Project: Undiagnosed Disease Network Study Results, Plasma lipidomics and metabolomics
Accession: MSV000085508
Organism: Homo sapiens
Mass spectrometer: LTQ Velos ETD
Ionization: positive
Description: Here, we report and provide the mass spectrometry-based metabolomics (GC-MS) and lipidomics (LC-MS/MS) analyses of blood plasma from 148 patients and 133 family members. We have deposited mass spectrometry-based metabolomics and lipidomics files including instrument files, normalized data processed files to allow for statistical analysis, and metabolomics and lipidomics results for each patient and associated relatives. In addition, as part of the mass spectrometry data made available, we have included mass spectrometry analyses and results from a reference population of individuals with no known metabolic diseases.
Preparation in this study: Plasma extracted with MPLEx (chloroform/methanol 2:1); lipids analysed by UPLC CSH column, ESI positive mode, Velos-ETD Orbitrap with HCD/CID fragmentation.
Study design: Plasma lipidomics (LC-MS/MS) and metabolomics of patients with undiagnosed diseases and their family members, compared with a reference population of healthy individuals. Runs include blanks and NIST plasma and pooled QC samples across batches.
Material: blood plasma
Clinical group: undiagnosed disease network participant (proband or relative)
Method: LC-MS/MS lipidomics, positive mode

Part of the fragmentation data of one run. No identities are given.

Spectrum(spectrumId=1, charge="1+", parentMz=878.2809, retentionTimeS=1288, mz=[829.1039, 237.0173, 828.1182, 607.0811, 311.0309, 533.0426], h=[100, 25, 12, 9, 5, 2])

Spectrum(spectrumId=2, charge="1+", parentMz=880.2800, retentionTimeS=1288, mz=[237.0795, 238.0801, 239.0759, 311.0982, 163.0605, 223.0638, 313.0959, 312.0992], h=[100, 26, 22, 6, 4, 4, 2, 2])

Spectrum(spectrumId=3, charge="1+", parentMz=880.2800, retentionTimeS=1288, mz=[831.1230, 237.0373, 830.2534, 609.0970, 238.0043, 239.0068, 311.0448], h=[100, 16, 15, 6, 6, 5, 3])

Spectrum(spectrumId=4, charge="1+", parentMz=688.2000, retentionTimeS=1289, mz=[343.0154, 361.0263, 357.0674, 221.0845, 149.0448, 345.0131, 344.0151, 431.0868, 342.0185, 341.0175, 362.0267, 223.0805, 363.0242, 360.0286, 358.0688, 359.0345, 225.0429, 356.0712, 433.0863, 227.0397, 355.0704, 432.0862], h=[100, 73, 70, 42, 41, 40, 40, 35, 34, 33, 32, 30, 30, 29, 28, 28, 27, 27, 26, 25, 24, 23])

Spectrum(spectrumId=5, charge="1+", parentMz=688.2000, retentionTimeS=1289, mz=[430.9973, 432.9965, 432.0508, 430.0120, 357.0016, 342.9529, 429.0827, 358.0068, 359.1159, 345.0039, 341.9493, 356.0330, 343.9779, 355.0610, 340.9894, 361.0912, 654.9723, 297.0741, 283.1517], h=[100, 91, 57, 22, 22, 19, 14, 14, 11, 8, 7, 6, 6, 6, 5, 3, 3, 3, 2])

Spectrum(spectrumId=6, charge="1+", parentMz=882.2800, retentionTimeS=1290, mz=[237.0795, 239.0759, 238.0801, 240.0773, 163.0604, 313.0956, 223.0637, 241.0730, 311.0992, 312.0978, 225.0597], h=[100, 58, 48, 10, 5, 5, 4, 4, 4, 3, 3])

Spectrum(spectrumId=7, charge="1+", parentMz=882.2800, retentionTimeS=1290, mz=[833.1522, 832.1974, 237.0429, 239.0384, 238.0707, 611.1681, 609.1639, 311.1301], h=[100, 14, 11, 9, 6, 3, 3, 2])

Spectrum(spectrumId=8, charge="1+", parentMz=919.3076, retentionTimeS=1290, mz=[834.6730, 859.5820, 834.0162, 858.7154, 572.3766, 860.5878, 836.4423, 308.2774, 855.5854, 809.9218, 490.3829, 901.2610, 516.4028, 835.2759, 651.2178, 814.7137, 800.7145, 615.2083, 856.7587], h=[100, 18, 11, 11, 6, 5, 5, 5, 4, 4, 3, 3, 3, 3, 2, 2, 2, 2, 2])

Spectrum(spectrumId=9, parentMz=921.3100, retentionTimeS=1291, mz=[835.6183, 836.5579, 903.4995, 862.4462, 860.4557, 861.5278, 858.5084, 664.3091, 659.6647, 769.5192, 492.4451, 635.3944, 789.7506, 774.6431, 720.5598, 863.4301, 383.2548, 651.4606, 886.1523, 738.5144, 879.6799, 716.5679], h=[100, 38, 24, 16, 15, 14, 13, 12, 11, 10, 10, 9, 6, 6, 5, 5, 4, 4, 4, 4, 3, 3])

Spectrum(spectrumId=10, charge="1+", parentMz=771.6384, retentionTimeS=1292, mz=[184.0262, 630.5228, 753.5744, 711.4704, 629.5210, 712.5607, 184.8666, 710.4797], h=[100, 36, 15, 11, 6, 3, 2, 2])

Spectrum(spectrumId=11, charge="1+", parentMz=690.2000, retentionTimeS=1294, mz=[433.1092, 435.0344, 432.0311, 434.0401, 431.0050, 358.9990, 357.0579, 358.1924, 343.0488, 344.9568, 343.9368, 360.0867, 430.1428, 361.0565, 342.0759, 347.0314, 449.1183, 356.1199, 341.0433, 447.1288, 672.7676, 346.0763], h=[100, 45, 41, 38, 36, 22, 16, 15, 11, 9, 8, 6, 6, 6, 5, 5, 4, 4, 3, 3, 3, 3])

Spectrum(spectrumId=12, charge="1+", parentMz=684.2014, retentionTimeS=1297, mz=[341.0177, 359.0286, 355.0700, 221.0844, 429.0887, 225.0429, 149.0448, 281.0510, 285.0098, 400.9846, 239.0952, 299.0618, 207.0324, 475.0038, 266.9988, 147.0656, 223.0636, 418.9955, 167.0555, 489.0535, 415.0366, 295.1028], h=[100, 85, 70, 48, 44, 30, 29, 20, 19, 17, 15, 14, 8, 8, 8, 7, 7, 5, 5, 3, 3, 3])

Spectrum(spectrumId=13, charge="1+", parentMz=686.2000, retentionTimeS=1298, mz=[343.0153, 341.0175, 361.0257, 221.0844, 357.0677, 359.0286, 355.0699, 149.0449, 431.0862, 342.0181, 225.0430, 360.0280, 356.0698, 429.0887, 285.0091, 281.0510, 402.9825, 223.0791, 239.0952, 430.0878, 227.0400, 287.0061], h=[100, 79, 78, 68, 65, 59, 58, 48, 47, 45, 41, 34, 30, 28, 24, 22, 20, 19, 18, 15, 14, 14])

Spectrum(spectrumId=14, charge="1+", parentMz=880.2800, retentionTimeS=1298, mz=[237.0793, 238.0800, 239.0760, 163.0605, 311.0964, 223.0645], h=[100, 23, 22, 4, 4, 3])

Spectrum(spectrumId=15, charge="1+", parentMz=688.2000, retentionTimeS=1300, mz=[343.0153, 361.0261, 357.0676, 149.0449, 431.0860, 363.0235, 345.0134, 221.0847, 344.0161, 223.0801, 342.0185, 360.0290, 341.0170, 359.0577, 225.0442, 362.0275, 355.0706, 433.0857, 358.0669, 222.0837, 402.9832, 356.0719], h=[100, 93, 93, 49, 48, 43, 41, 38, 37, 36, 35, 32, 31, 29, 27, 27, 26, 26, 25, 23, 22, 21])

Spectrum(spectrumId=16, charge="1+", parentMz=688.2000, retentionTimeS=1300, mz=[431.0778, 433.0619, 432.1003, 430.1256, 357.1324, 343.0085, 429.1349, 344.0125, 359.0414, 342.0392, 345.0724, 358.1572, 355.1122, 341.0660, 356.1396, 670.7060, 360.9523, 223.1170, 363.1171, 669.4389, 447.2258, 283.3371], h=[100, 85, 62, 23, 22, 17, 16, 13, 13, 11, 10, 9, 8, 7, 6, 3, 3, 3, 3, 3, 2, 2])

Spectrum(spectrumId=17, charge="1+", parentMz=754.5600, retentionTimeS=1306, mz=[393.3046, 392.3173, 394.2991, 736.5591, 362.3014, 361.3035, 363.3176, 735.5973, 613.5618, 295.3188], h=[100, 69, 52, 27, 25, 16, 16, 5, 3, 2])

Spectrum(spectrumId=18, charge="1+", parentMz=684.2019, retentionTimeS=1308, mz=[341.0177, 359.0288, 355.0701, 221.0844, 429.0886, 149.0449, 225.0430, 281.0514, 285.0096, 400.9844, 239.0951, 299.0618, 266.9991, 207.0323, 147.0657, 223.0636, 475.0027, 167.0555, 418.9958, 415.0363, 295.1029, 324.9877], h=[100, 77, 71, 45, 42, 30, 30, 19, 19, 17, 14, 13, 9, 8, 8, 7, 7, 5, 4, 4, 4, 3])

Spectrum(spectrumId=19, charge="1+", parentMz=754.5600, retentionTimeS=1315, mz=[393.3192, 392.3154, 613.5474, 394.3246, 736.5631, 362.2827, 363.2853, 361.3111, 695.5200, 735.5640, 295.3250], h=[100, 67, 64, 53, 26, 25, 18, 16, 4, 2, 2])

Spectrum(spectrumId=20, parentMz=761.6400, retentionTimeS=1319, mz=[184.0689, 185.0547, 743.5970, 186.0433], h=[100, 29, 21, 11])

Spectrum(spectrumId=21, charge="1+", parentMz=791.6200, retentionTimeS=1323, mz=[184.0733, 185.0769, 186.0776, 124.9997], h=[100, 28, 18, 3])

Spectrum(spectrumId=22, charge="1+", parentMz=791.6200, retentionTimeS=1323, mz=[184.0420, 185.0403, 186.0645, 781.8818, 576.6021, 782.7953, 761.9993, 503.0623, 732.4847, 494.1222], h=[100, 28, 16, 10, 7, 6, 5, 4, 3, 2])

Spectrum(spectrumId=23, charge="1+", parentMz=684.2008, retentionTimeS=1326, mz=[341.0176, 359.0286, 355.0700, 221.0844, 429.0886, 149.0448, 225.0429, 281.0512, 285.0096, 400.9845, 239.0952, 299.0616, 207.0322, 475.0045, 223.0639, 266.9991, 147.0656, 418.9955, 295.1030, 489.0561, 167.0555, 415.0370], h=[100, 80, 70, 45, 40, 31, 29, 19, 18, 16, 14, 14, 10, 9, 7, 7, 6, 5, 4, 3, 3, 3])

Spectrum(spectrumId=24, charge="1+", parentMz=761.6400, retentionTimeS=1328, mz=[184.0689, 185.0491, 743.6592, 186.0893, 742.7935], h=[100, 29, 19, 12, 3])

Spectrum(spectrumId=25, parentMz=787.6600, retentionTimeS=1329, mz=[184.0068, 185.0221, 769.6017, 185.9852, 768.7016], h=[100, 19, 19, 6, 3])

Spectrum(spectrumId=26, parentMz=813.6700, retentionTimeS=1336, mz=[184.0781, 185.0414, 795.6876, 186.0033, 794.7272], h=[100, 25, 22, 6, 6])

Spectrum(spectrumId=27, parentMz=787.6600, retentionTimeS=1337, mz=[184.0695, 185.0760, 769.6545, 186.1125, 768.6977], h=[100, 20, 17, 5, 4])

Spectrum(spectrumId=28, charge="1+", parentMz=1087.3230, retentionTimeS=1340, mz=[1039.0364, 355.0020, 1053.2683, 357.1179, 429.1274, 356.0742, 281.1135, 431.0598, 503.2081, 579.0664, 267.0553, 430.0396, 578.1896, 445.3644, 268.9629, 1037.3419, 505.1545, 651.2452, 681.3314, 446.0771, 1029.7678, 1036.1084], h=[100, 62, 36, 35, 35, 25, 24, 23, 21, 17, 16, 12, 12, 11, 11, 10, 10, 9, 8, 8, 7, 7])

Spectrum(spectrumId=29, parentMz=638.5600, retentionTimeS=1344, mz=[603.4879, 621.5201, 339.2751, 340.2977, 338.2687, 341.2856, 620.7675, 337.2733, 638.5604, 601.5128], h=[100, 92, 21, 18, 16, 13, 11, 9, 3, 2])

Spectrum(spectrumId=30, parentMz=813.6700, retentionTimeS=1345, mz=[183.9915, 795.6448, 184.9975, 796.4758, 794.7220, 186.0576, 753.5005, 783.5972, 689.5283, 628.5013], h=[100, 21, 20, 10, 8, 4, 4, 2, 2, 2])

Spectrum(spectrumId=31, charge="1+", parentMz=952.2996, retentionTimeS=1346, mz=[903.1891, 237.0510, 902.3036, 681.1028, 607.1103, 311.0835], h=[100, 22, 15, 11, 5, 4])

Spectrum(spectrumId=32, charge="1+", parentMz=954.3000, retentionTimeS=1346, mz=[237.0797, 238.0804, 239.0762, 223.0641, 311.0984, 163.0607, 207.0691, 312.0992], h=[100, 27, 19, 6, 6, 5, 3, 2])

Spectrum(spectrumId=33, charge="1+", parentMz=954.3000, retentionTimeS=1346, mz=[905.1321, 904.2541, 237.0206, 683.1176, 238.0165, 239.0246, 682.1339, 609.1102, 681.0681, 311.0583], h=[100, 31, 17, 7, 5, 4, 4, 3, 2, 2])

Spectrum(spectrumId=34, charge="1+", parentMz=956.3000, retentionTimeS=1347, mz=[237.0793, 239.0759, 238.0800, 240.0772, 223.0641, 163.0604, 313.0960, 241.0710, 311.0979, 225.0577, 312.0988], h=[100, 47, 41, 9, 5, 4, 3, 3, 3, 3, 3])

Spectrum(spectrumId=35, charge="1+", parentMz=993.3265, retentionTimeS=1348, mz=[803.7116, 927.8365, 935.7255, 832.1866, 369.1788, 825.6407, 654.2626, 892.6904, 771.7397, 976.9566, 893.9694, 653.3344, 908.5926, 933.6473, 752.6997, 808.5559, 621.6022, 957.5500, 667.4094, 549.1554, 966.5580, 975.8695], h=[100, 98, 87, 60, 54, 52, 45, 44, 42, 41, 39, 39, 38, 30, 25, 25, 21, 19, 19, 18, 17, 17])

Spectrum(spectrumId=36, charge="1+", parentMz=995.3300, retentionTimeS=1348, mz=[935.6608, 954.1906, 673.8982, 981.5870, 810.5783, 820.5276, 977.6782, 859.8229, 809.6843, 877.7639, 503.4922, 589.7788, 855.8947, 951.6759, 921.6200, 267.1609], h=[100, 95, 83, 46, 45, 40, 31, 29, 28, 19, 14, 11, 9, 8, 6, 5])

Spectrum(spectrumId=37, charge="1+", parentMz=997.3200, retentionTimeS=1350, mz=[937.8530, 979.3175, 546.6284, 283.0321, 836.8920, 883.6753, 936.0985, 934.7698, 837.6600, 857.5973, 745.5306, 833.6907, 708.6948, 924.3008, 940.0103, 955.7562, 910.0916, 881.8427, 950.6387, 757.6691, 711.5493, 809.4369], h=[100, 79, 76, 64, 63, 58, 57, 51, 48, 38, 35, 34, 32, 32, 27, 26, 24, 22, 21, 20, 15, 14])

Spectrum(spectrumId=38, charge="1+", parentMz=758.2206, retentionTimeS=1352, mz=[281.0516, 299.0622, 341.0182, 149.0451, 415.0375, 359.0291, 221.0847, 355.0706, 225.0433, 429.0891, 344.9771, 147.0658, 239.0954, 285.0101, 326.9662, 184.0735, 167.0557, 207.0326, 475.0041, 266.9995, 400.9851, 503.1083], h=[100, 74, 73, 64, 61, 56, 50, 50, 29, 20, 17, 16, 16, 13, 11, 9, 8, 8, 8, 6, 6, 5])

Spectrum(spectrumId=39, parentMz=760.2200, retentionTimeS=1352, mz=[281.0514, 149.0449, 299.0620, 417.0352, 221.0845, 341.0177, 283.0487, 355.0705, 184.0734, 415.0372, 359.0289, 343.0156, 357.0677, 282.0519, 301.0592, 361.0262, 431.0872, 416.0378, 225.0432, 300.0625, 342.0187, 356.0711], h=[100, 74, 69, 59, 55, 51, 48, 45, 45, 42, 41, 40, 37, 37, 34, 34, 30, 30, 29, 28, 27, 24])

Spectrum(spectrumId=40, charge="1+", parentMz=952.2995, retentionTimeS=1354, mz=[903.0853, 237.0295, 681.1593, 607.1217, 311.0158, 901.4727], h=[100, 22, 10, 4, 3, 2])

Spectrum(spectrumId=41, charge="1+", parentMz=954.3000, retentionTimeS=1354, mz=[237.0794, 238.0799, 239.0759, 311.0972, 223.0639, 163.0603, 207.0680], h=[100, 23, 18, 5, 4, 4, 3])

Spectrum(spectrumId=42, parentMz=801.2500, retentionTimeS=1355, mz=[184.0307, 782.6025, 185.0210, 783.6520], h=[100, 18, 14, 5])

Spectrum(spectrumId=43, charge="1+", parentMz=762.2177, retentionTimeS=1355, mz=[638.5852, 149.0450, 283.0487, 184.0735, 301.0593, 343.0157, 282.0516, 281.0514, 344.0162, 151.0417, 284.0493, 418.0351, 361.0264, 221.0845, 362.0269, 300.0624, 302.0593, 639.5886, 299.0619, 417.0354, 223.0808, 358.0680], h=[100, 100, 83, 81, 65, 60, 51, 51, 49, 46, 45, 45, 44, 42, 40, 39, 38, 37, 36, 36, 36, 35])

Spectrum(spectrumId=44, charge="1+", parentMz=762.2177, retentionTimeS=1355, mz=[638.5913, 283.0665, 507.0949, 506.0878, 505.1122, 282.0583, 281.0685, 432.1019, 431.1155, 639.5794, 508.0842, 284.0553, 433.0844, 285.0562, 504.1104, 184.0398, 301.0738, 434.1603, 430.0979, 343.0604, 357.0840, 358.0872], h=[100, 74, 59, 59, 45, 43, 41, 37, 36, 36, 35, 33, 30, 20, 16, 15, 14, 14, 13, 12, 11, 10])

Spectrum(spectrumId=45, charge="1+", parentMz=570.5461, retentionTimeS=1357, mz=[272.3026, 225.1694, 299.2709, 254.2905, 135.0595, 271.2778, 148.9976, 496.5294, 123.0577, 137.0499, 553.3970, 163.0833, 207.2112, 151.1232, 121.0650, 273.0019, 327.3686, 125.1398, 226.2556, 283.3081, 514.5458, 297.2194], h=[100, 50, 46, 26, 13, 10, 10, 9, 7, 7, 5, 4, 4, 4, 3, 3, 3, 3, 3, 3, 2, 2])

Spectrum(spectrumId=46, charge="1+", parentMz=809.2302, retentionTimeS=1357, mz=[184.0732, 625.5736, 626.5828, 146.9818, 750.5773, 749.5659, 185.0769, 624.5695, 124.9997, 186.0782, 198.0884, 604.6076], h=[100, 41, 40, 21, 20, 14, 9, 5, 4, 3, 3, 2])

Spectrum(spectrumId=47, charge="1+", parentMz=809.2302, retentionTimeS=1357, mz=[750.5352, 749.5501, 790.5782, 184.0874, 626.4922, 625.5857, 628.6622, 748.5493, 791.6190, 667.6415, 419.1480, 646.6223, 779.8702], h=[100, 89, 19, 12, 9, 8, 6, 6, 5, 3, 2, 2, 2])

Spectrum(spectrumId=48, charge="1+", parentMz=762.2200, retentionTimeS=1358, mz=[149.0449, 283.0485, 343.0153, 301.0591, 281.0508, 417.0352, 361.0264, 221.0844, 299.0622, 184.0733, 282.0510, 357.0683, 151.0415, 223.0808, 419.0322, 418.0347, 341.0170, 300.0628, 342.0178, 225.0429, 344.0161, 359.0325], h=[100, 74, 71, 68, 67, 57, 57, 53, 50, 48, 46, 46, 36, 35, 31, 30, 29, 28, 27, 27, 25, 24])

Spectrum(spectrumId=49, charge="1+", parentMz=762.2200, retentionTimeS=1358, mz=[282.9937, 507.0473, 505.0602, 280.9987, 431.0065, 506.0509, 281.9999, 432.0176, 284.0920, 433.0902, 638.5686, 504.1411, 343.0397, 301.0810, 299.0399, 357.0149, 430.0236, 285.0334, 429.0286, 343.9653, 299.9888, 416.9694], h=[100, 79, 68, 58, 56, 53, 42, 37, 34, 33, 27, 24, 20, 19, 19, 18, 15, 15, 13, 13, 12, 11])

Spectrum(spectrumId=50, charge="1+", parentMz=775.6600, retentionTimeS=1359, mz=[183.9957, 184.9817, 757.5466, 756.6149, 186.0523, 650.5932], h=[100, 27, 14, 9, 7, 3])

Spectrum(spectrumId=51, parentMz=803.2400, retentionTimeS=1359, mz=[759.5103, 184.0227, 760.5114, 661.5093, 679.5347, 414.2396, 185.0666, 662.6441, 491.2957, 509.2123, 784.5935, 680.6008, 186.0374, 785.5734, 415.1647], h=[100, 66, 43, 14, 9, 8, 7, 6, 5, 5, 4, 4, 3, 3, 2])

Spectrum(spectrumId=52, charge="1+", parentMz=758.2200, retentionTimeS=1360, mz=[281.0511, 299.0616, 341.0176, 149.0448, 415.0367, 359.0285, 221.0843, 355.0698, 225.0427, 429.0884, 147.0656, 344.9766, 239.0950, 326.9659, 285.0094, 167.0555, 207.0323, 475.0019, 266.9989, 400.9855, 223.0639, 503.1076], h=[100, 77, 70, 66, 63, 59, 54, 53, 32, 21, 17, 16, 16, 12, 12, 10, 8, 8, 6, 6, 5, 5])

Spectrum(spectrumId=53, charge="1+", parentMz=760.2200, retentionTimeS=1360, mz=[281.0511, 149.0448, 221.0844, 299.0613, 417.0349, 341.0176, 283.0486, 343.0151, 361.0262, 415.0362, 359.0290, 282.0517, 355.0699, 225.0429, 357.0669, 301.0595, 342.0186, 300.0613, 147.0654, 416.0374, 360.0294, 239.0949], h=[100, 92, 63, 63, 55, 49, 45, 45, 39, 38, 37, 36, 32, 31, 29, 25, 25, 24, 23, 22, 20, 19])

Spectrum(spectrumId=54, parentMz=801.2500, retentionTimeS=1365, mz=[184.0199, 782.5707, 185.0112, 783.6915], h=[100, 21, 12, 3])

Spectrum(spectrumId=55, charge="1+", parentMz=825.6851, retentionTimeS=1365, mz=[184.0281, 766.5705, 807.7139, 765.5912, 642.5592, 796.4021, 184.8741, 816.6624], h=[100, 30, 24, 10, 3, 3, 3, 2])

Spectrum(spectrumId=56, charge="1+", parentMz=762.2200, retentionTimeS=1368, mz=[638.5844, 184.0733, 146.9818, 149.0451, 598.5925, 294.3151, 283.0487, 185.0775, 281.0511, 301.0596, 221.0849, 343.0149, 299.0616, 361.0252], h=[100, 26, 14, 4, 4, 4, 3, 3, 3, 2, 2, 2, 2, 2])

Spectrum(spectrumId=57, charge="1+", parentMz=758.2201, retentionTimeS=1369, mz=[281.0510, 299.0614, 341.0174, 149.0448, 184.0732, 359.0284, 415.0367, 221.0843, 355.0696, 225.0427, 344.9766, 147.0655, 285.0097, 239.0950, 429.0885, 326.9652, 207.0324, 167.0553, 266.9986, 475.0027, 400.9836, 223.0636], h=[100, 77, 74, 72, 63, 58, 56, 53, 47, 32, 17, 17, 17, 17, 16, 13, 10, 9, 8, 7, 5, 5])

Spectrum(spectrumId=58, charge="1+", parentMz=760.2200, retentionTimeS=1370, mz=[184.0732, 149.0448, 281.0510, 299.0617, 221.0840, 341.0174, 283.0481, 417.0342, 343.0155, 359.0288, 282.0511, 301.0588, 225.0425, 361.0254, 415.0366, 355.0710, 300.0624, 342.0185, 416.0367, 357.0673, 360.0294, 356.0696], h=[100, 20, 17, 13, 12, 10, 10, 9, 8, 7, 7, 7, 7, 6, 6, 6, 5, 5, 5, 4, 4, 4])

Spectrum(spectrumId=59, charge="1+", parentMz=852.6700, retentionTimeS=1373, mz=[183.9774, 793.5538, 184.9771, 792.4938, 185.9759, 669.5205, 668.5797, 565.4755, 834.6232, 809.6116], h=[100, 31, 23, 15, 9, 5, 2, 2, 2, 2])

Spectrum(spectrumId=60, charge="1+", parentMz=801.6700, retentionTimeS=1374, mz=[183.9438, 184.9511, 783.5726, 782.5759, 185.9961], h=[100, 23, 17, 9, 6])

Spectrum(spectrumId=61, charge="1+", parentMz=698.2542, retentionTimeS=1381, mz=[221.0844, 225.0430, 149.0449, 281.0512, 239.0951, 299.0618, 295.1032, 207.0324, 147.0656, 369.1220, 355.0706, 167.0555, 209.0116, 341.0175, 313.1144, 285.0090], h=[100, 67, 51, 44, 32, 32, 28, 21, 14, 11, 10, 7, 5, 3, 3, 2])

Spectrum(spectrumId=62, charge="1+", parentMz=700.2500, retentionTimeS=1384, mz=[221.0843, 225.0427, 149.0447, 281.0510, 239.0948, 223.0807, 222.0848, 299.0613, 227.0391, 295.1034, 207.0318, 283.0481, 226.0427, 301.0586, 147.0654, 282.0513, 297.1000, 241.0920, 300.0619, 151.0414, 167.0552, 371.1214], h=[100, 70, 62, 35, 32, 31, 26, 26, 25, 23, 21, 19, 17, 17, 15, 13, 12, 10, 9, 9, 9, 8])

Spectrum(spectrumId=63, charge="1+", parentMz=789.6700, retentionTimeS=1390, mz=[183.9858, 184.9821, 770.5982, 771.5934, 185.9937], h=[100, 20, 14, 12, 5])
